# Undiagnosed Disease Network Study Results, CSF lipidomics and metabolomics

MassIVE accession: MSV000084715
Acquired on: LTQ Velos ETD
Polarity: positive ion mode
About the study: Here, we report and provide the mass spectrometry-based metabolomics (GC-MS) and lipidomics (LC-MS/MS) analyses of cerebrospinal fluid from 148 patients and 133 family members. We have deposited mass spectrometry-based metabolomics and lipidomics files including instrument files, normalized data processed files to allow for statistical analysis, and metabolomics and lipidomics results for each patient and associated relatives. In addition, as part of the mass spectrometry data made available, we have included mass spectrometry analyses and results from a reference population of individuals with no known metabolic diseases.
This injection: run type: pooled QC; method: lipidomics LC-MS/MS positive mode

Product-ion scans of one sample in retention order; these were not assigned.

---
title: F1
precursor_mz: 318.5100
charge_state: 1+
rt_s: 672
masses: [78.0206, 95.1311, 105.0824, 108.1482, 118.1544, 172.1729, 208.1982, 234.8189, 300.2811]
heights: [30, 999, 47, 210, 41, 42, 62, 31, 88]

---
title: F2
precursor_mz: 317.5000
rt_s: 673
masses: [97.1064, 135.1380, 149.0669, 159.2037, 191.2429, 255.2871, 255.9624, 287.8322]
heights: [752, 999, 672, 904, 717, 433, 508, 508]

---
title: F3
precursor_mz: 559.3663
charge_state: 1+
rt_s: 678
masses: [240.8806, 253.2357, 297.1077, 325.0824, 341.3138, 369.2644, 389.4639, 407.3451, 429.2350, 443.2147, 447.2953, 449.3799, 455.3636, 459.0427, 471.3161, 473.4841, 474.3446, 483.4459, 484.7780, 485.4079, 496.1082, 498.5804, 499.4142, 500.4299, 501.3687, 503.2102, 505.8278, 514.7363, 522.8065, 523.5531, 531.5370, 539.4101, 540.6399, 541.4526, 542.4241, 552.9777]
heights: [115, 42, 43, 39, 49, 39, 82, 36, 42, 41, 61, 37, 44, 37, 41, 54, 203, 47, 71, 36, 77, 74, 162, 47, 208, 179, 38, 65, 42, 49, 37, 37, 241, 999, 429, 50]

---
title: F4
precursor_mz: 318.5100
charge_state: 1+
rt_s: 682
masses: [79.1030, 106.1002, 108.0549, 111.1400, 133.1420, 144.1807, 268.7057, 276.2330, 299.0003]
heights: [127, 74, 119, 999, 59, 174, 52, 64, 83]

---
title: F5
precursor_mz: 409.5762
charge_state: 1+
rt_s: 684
masses: [108.1457, 109.0986, 110.0489]
heights: [79, 999, 23]

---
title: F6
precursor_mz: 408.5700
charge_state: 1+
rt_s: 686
masses: [108.0958, 109.1020, 348.2580, 366.2682]
heights: [631, 999, 156, 30]

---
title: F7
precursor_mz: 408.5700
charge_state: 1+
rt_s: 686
masses: [108.0874, 109.0768, 347.7322, 349.2335, 377.4232, 390.4626]
heights: [629, 999, 59, 38, 37, 206]

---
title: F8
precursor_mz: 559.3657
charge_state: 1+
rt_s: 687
masses: [499.1721, 501.2533, 503.1896, 504.1794, 523.3301, 540.4272, 541.3876, 542.3763]
heights: [43, 35, 999, 41, 21, 32, 182, 47]

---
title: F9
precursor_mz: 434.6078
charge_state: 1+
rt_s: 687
masses: [116.1009, 133.1278, 134.1338]
heights: [23, 23, 999]

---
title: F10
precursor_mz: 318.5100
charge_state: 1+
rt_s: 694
masses: [79.1052, 121.0335, 156.1735, 157.0298, 190.1776, 252.2400, 268.1530, 301.3102]
heights: [620, 420, 999, 437, 397, 645, 526, 699]

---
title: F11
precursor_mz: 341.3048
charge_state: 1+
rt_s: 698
masses: [81.0995, 95.1102, 97.1012, 103.0973, 109.1001, 111.1142, 123.1120, 125.1133, 137.1638, 165.2051, 193.2242, 201.2375, 215.1605, 249.2664, 265.2495, 267.2648, 285.2856, 323.1857]
heights: [249, 407, 407, 32, 300, 214, 268, 57, 158, 48, 56, 23, 25, 164, 25, 558, 999, 33]

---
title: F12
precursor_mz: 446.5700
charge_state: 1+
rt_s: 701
masses: [104.1007, 105.1094, 128.0376, 146.1904, 147.0730]
heights: [101, 47, 106, 29, 999]

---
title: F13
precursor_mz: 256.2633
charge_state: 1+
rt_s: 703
masses: [88.1057, 137.0995, 144.1627, 177.1703, 195.8727, 197.0910, 198.1504, 200.2466, 203.1436, 210.1080, 220.0891, 221.1476, 233.2659, 238.1532, 239.0840]
heights: [186, 142, 71, 51, 274, 68, 49, 54, 62, 144, 47, 258, 54, 571, 999]

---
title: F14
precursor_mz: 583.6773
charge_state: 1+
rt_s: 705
masses: [219.1276, 270.1448, 325.0215, 337.2236, 339.1971, 391.3104, 435.4951, 441.2511, 453.1501, 463.3294, 466.7109, 467.4781, 483.3796, 493.4397, 497.4967, 498.7663, 501.3235, 505.2152, 509.1685, 512.1137, 523.6139, 524.8748, 525.5789, 526.2537, 527.3384, 537.2607, 538.3078, 539.4721, 547.3416, 548.2416, 551.5786, 553.3333, 556.3348, 565.4317, 566.4387, 575.5178]
heights: [402, 67, 63, 94, 76, 69, 87, 160, 93, 138, 68, 90, 103, 144, 227, 104, 108, 85, 275, 74, 384, 629, 999, 170, 60, 146, 88, 65, 183, 198, 120, 74, 97, 277, 176, 64]

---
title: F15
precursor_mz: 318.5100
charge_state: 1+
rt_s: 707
masses: [93.1164, 95.1341, 97.1199, 110.1311, 111.1371, 135.0987, 143.1586, 144.0416, 157.1078, 159.1848, 174.2185, 232.9799, 246.2967, 262.8633, 297.6837, 300.3483, 301.2482]
heights: [81, 959, 60, 210, 999, 63, 115, 96, 67, 170, 62, 91, 67, 62, 49, 245, 343]

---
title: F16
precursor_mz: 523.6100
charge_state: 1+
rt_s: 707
masses: [133.0842, 134.0905, 136.1061, 137.1123, 162.1108, 163.0949, 163.1171, 164.1014, 164.1232, 173.0788, 191.0899, 191.1120, 192.0961, 192.1182, 204.0994, 205.1054, 206.1115, 207.1177, 223.1384, 224.1446, 491.5870, 504.5963, 505.6043, 523.6127]
heights: [48, 42, 29, 22, 43, 37, 471, 43, 569, 29, 34, 55, 44, 49, 102, 769, 999, 183, 239, 525, 22, 52, 69, 29]

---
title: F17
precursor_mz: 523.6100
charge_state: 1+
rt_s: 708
masses: [164.1130, 204.1004, 205.1180, 206.1144, 207.1136, 223.1481, 224.1288, 491.5857]
heights: [39, 25, 162, 191, 39, 198, 427, 999]

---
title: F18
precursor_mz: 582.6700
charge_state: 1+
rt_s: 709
masses: [140.9468, 227.1090, 263.0991, 296.1872, 344.2832, 355.2641, 394.2212, 397.2881, 416.3704, 426.4415, 453.2247, 455.2735, 465.1322, 484.0492, 496.9478, 501.3121, 505.3851, 509.2438, 519.0974, 520.9716, 522.3036, 523.2792, 524.7019, 525.5674, 526.2936, 527.1161, 529.3502, 537.3875, 543.2389, 546.1689, 547.2141, 550.5652, 563.6906, 564.5176, 565.4409, 573.9404]
heights: [113, 167, 152, 114, 108, 140, 135, 116, 188, 199, 213, 208, 163, 126, 280, 149, 183, 238, 150, 293, 458, 737, 961, 110, 279, 240, 136, 252, 145, 229, 369, 120, 220, 587, 999, 188]

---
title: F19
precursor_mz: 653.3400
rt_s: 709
masses: [227.0475, 229.0994, 281.1308, 283.1099, 295.1101, 297.1257, 311.1414, 313.1208, 337.1936, 339.1727, 367.2040, 369.1835, 447.1708, 541.2132, 597.2751, 621.3110, 653.3376]
heights: [20, 30, 20, 122, 11, 11, 41, 30, 30, 37, 49, 29, 19, 55, 394, 12, 999]

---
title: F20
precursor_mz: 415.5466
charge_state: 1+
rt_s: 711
masses: [115.0442]
heights: [999]

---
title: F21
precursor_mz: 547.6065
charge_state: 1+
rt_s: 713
masses: [529.3970, 530.3781]
heights: [861, 999]

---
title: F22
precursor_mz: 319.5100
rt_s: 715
masses: [81.0709, 95.0830, 109.1174, 121.0650, 123.1259, 133.1435, 135.1327, 137.0922, 147.1230, 149.1558, 151.1982, 161.0849, 165.1368, 175.1970, 179.1582, 189.2380, 191.2297, 203.1698, 205.1824, 207.2110, 219.2246, 221.2695, 231.1730, 235.2244, 249.2190, 263.2568, 277.3484, 301.2681]
heights: [98, 118, 134, 50, 133, 20, 87, 96, 23, 55, 61, 33, 43, 33, 38, 32, 36, 28, 60, 39, 45, 52, 23, 64, 89, 57, 22, 999]

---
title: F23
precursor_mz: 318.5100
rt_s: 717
masses: [81.0626, 83.1073, 95.0732, 97.1305, 109.0698, 111.0770, 121.0725, 123.1442, 133.1448, 135.0571, 137.0953, 147.1747, 151.1154, 161.1679, 163.1507, 165.1803, 169.1541, 175.2051, 177.1226, 189.1328, 191.2399, 193.1710, 203.1896, 205.2376, 207.1392, 219.2528, 221.2698, 233.2160, 235.2411, 245.2377, 249.2513, 261.2871, 263.2210, 273.1345, 277.1384, 301.2669]
heights: [100, 28, 174, 48, 178, 39, 73, 185, 32, 92, 105, 31, 100, 27, 62, 96, 26, 33, 24, 40, 25, 28, 33, 61, 55, 66, 91, 22, 87, 28, 99, 21, 90, 21, 48, 999]

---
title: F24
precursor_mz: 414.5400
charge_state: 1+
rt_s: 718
masses: [114.0663, 115.0725, 146.0927, 147.0963, 301.1414, 302.1447]
heights: [35, 999, 161, 47, 39, 22]

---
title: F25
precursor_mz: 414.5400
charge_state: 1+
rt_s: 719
masses: [114.1075, 115.0276, 146.0680, 301.1844, 302.1350]
heights: [41, 999, 34, 34, 30]

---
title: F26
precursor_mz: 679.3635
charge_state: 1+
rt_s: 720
masses: [181.1459, 277.0810, 292.2850, 295.1888, 344.1270, 364.7976, 395.1041, 410.8501, 421.1076, 433.1921, 438.2493, 441.4719, 465.3577, 489.7778, 507.2874, 523.2998, 536.1962, 563.5549, 575.1638, 578.5578, 594.2104, 597.6266, 601.2355, 619.4572, 620.7043, 621.5581, 623.1649, 635.0159, 640.8460, 662.3146, 663.3545]
heights: [57, 192, 37, 94, 192, 250, 77, 113, 268, 358, 52, 306, 54, 49, 70, 298, 41, 139, 87, 159, 510, 81, 43, 323, 174, 273, 82, 115, 136, 999, 128]

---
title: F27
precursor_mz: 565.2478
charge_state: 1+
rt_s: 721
masses: [215.1182, 241.2094, 271.2133, 279.0833, 335.1391, 453.0815, 509.1591]
heights: [42, 43, 108, 57, 187, 75, 999]

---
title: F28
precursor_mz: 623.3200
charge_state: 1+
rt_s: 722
masses: [147.1171, 148.1205, 189.1637, 190.1673, 223.0521, 239.0472, 240.0500, 244.9978, 246.0015, 247.0023, 295.1102, 296.1129, 321.0293, 322.0337, 377.0927, 378.0956, 379.0959, 433.1545, 434.1582, 435.1603, 567.2572, 623.3173]
heights: [23, 12, 7, 6, 5, 6, 6, 20, 5, 5, 8, 7, 8, 8, 16, 20, 10, 84, 163, 132, 8, 999]

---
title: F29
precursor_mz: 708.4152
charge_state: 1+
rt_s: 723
masses: [165.1358, 232.2605, 249.9345, 293.1503, 308.3147, 329.0693, 372.1155, 373.8847, 387.2978, 408.2598, 409.2867, 434.1285, 467.2306, 474.4908, 477.2844, 522.2010, 536.3337, 558.4980, 574.3515, 578.4731, 579.4097, 599.5314, 606.6296, 613.1497, 621.3651, 622.3754, 623.3937, 640.3731, 643.2817, 648.3765, 650.8489, 673.2907, 676.6310, 690.5685, 691.5325, 708.4118]
heights: [60, 56, 48, 51, 43, 68, 57, 48, 95, 58, 40, 78, 60, 51, 43, 41, 87, 213, 110, 94, 63, 76, 69, 70, 999, 764, 74, 119, 44, 149, 53, 47, 94, 196, 155, 550]

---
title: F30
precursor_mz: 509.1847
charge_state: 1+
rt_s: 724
masses: [223.0638, 279.1107, 397.0560, 453.0995]
heights: [130, 84, 47, 999]

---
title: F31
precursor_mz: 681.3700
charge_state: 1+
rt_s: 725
masses: [618.3226, 621.4713, 622.3488, 625.3994, 639.3604, 663.5225, 673.0707]
heights: [26, 257, 999, 26, 40, 43, 31]

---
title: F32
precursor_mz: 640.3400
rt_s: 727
masses: [387.2203, 388.2370, 433.1596, 434.2515, 583.4099, 584.4222, 622.5076, 623.4022, 624.3631]
heights: [25, 31, 48, 84, 29, 105, 48, 999, 33]

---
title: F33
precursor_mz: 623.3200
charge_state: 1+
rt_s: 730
masses: [147.1169, 148.1204, 189.1645, 223.0535, 224.0539, 244.9975, 271.2041, 272.2095, 273.2122, 279.1123, 280.1163, 296.1113, 297.1155, 336.1775, 377.0920, 378.0950, 379.0967, 433.1544, 434.1578, 435.1601, 454.1282, 455.1315, 510.1885, 511.1919, 567.2506, 623.3169]
heights: [15, 11, 6, 10, 7, 13, 6, 9, 7, 6, 11, 10, 5, 6, 11, 17, 9, 56, 140, 120, 7, 8, 10, 18, 8, 999]

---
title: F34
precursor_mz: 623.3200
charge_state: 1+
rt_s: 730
masses: [215.1426, 216.1338, 241.2168, 242.1964, 243.2055, 271.1984, 272.2474, 273.2416, 279.1223, 280.1007, 335.1985, 336.2342, 337.2057, 433.1827, 434.2092, 435.2644, 455.1584, 509.3213, 510.2503, 511.2401, 565.3394, 566.3320, 567.3022]
heights: [20, 23, 37, 43, 36, 58, 69, 53, 25, 29, 57, 99, 71, 28, 72, 53, 26, 26, 140, 280, 21, 258, 999]

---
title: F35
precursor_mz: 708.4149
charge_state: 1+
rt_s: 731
masses: [359.2349, 396.9585, 407.3537, 448.3535, 493.8102, 521.2965, 603.4237, 606.1218, 621.3231, 622.3959, 623.0160, 624.1505, 625.3517, 631.9377, 646.2443, 650.5340, 665.2654, 689.8781, 690.7546, 691.4862]
heights: [188, 27, 91, 173, 45, 84, 181, 114, 999, 623, 177, 68, 24, 106, 54, 250, 87, 328, 203, 235]

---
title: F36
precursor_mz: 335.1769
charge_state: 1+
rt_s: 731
masses: [193.0488, 205.1417, 213.2255, 215.2047, 223.0275, 243.2094, 271.1815, 277.2061, 279.1053, 281.1487, 305.1729, 317.2867]
heights: [23, 44, 91, 74, 223, 396, 351, 65, 999, 78, 28, 31]

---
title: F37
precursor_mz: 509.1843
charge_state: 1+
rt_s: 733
masses: [223.0197, 279.1051, 397.0247, 453.1075, 509.1796]
heights: [136, 75, 46, 999, 162]

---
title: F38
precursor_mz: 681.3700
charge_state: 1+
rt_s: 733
masses: [161.0936, 219.0895, 229.0254, 265.0871, 363.2979, 379.1206, 385.3025, 397.2266, 423.1630, 491.0400, 492.2018, 493.3133, 501.3856, 511.7252, 519.4204, 551.5227, 561.3521, 565.1832, 575.5398, 592.5267, 593.1989, 596.9877, 605.5183, 621.2138, 622.2689, 623.1750, 624.1424, 625.1318, 637.2640, 639.3453, 649.6567, 663.4194, 664.6317, 672.9254]
heights: [20, 46, 27, 21, 22, 22, 20, 39, 32, 31, 21, 30, 27, 32, 39, 21, 39, 37, 25, 20, 29, 50, 40, 489, 999, 113, 38, 31, 63, 78, 25, 95, 38, 45]

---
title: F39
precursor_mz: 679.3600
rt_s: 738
masses: [243.1108, 279.0850, 291.1572, 299.2285, 319.2737, 335.3533, 354.1808, 379.2814, 417.1269, 440.2981, 479.3004, 483.2662, 485.2615, 500.6787, 507.1371, 509.5275, 533.3574, 536.2822, 537.3383, 543.4653, 548.5331, 585.6132, 596.5516, 603.1063, 615.9152, 618.7951, 619.6756, 621.2835, 623.4050, 635.3141, 640.6128, 643.6329, 647.4684, 661.5698, 662.5845, 669.1100]
heights: [57, 149, 84, 146, 112, 81, 91, 96, 74, 105, 97, 116, 62, 60, 157, 84, 93, 171, 62, 116, 158, 138, 158, 77, 97, 130, 63, 221, 92, 86, 56, 370, 67, 999, 593, 86]

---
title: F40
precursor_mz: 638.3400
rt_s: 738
masses: [118.1011, 123.9346, 161.0176, 283.8640, 297.0290, 333.9904, 401.1051, 441.8161, 474.4130, 509.2369, 520.3375, 526.1829, 581.2439, 582.2480]
heights: [58, 58, 62, 68, 55, 62, 69, 62, 64, 76, 55, 133, 128, 999]
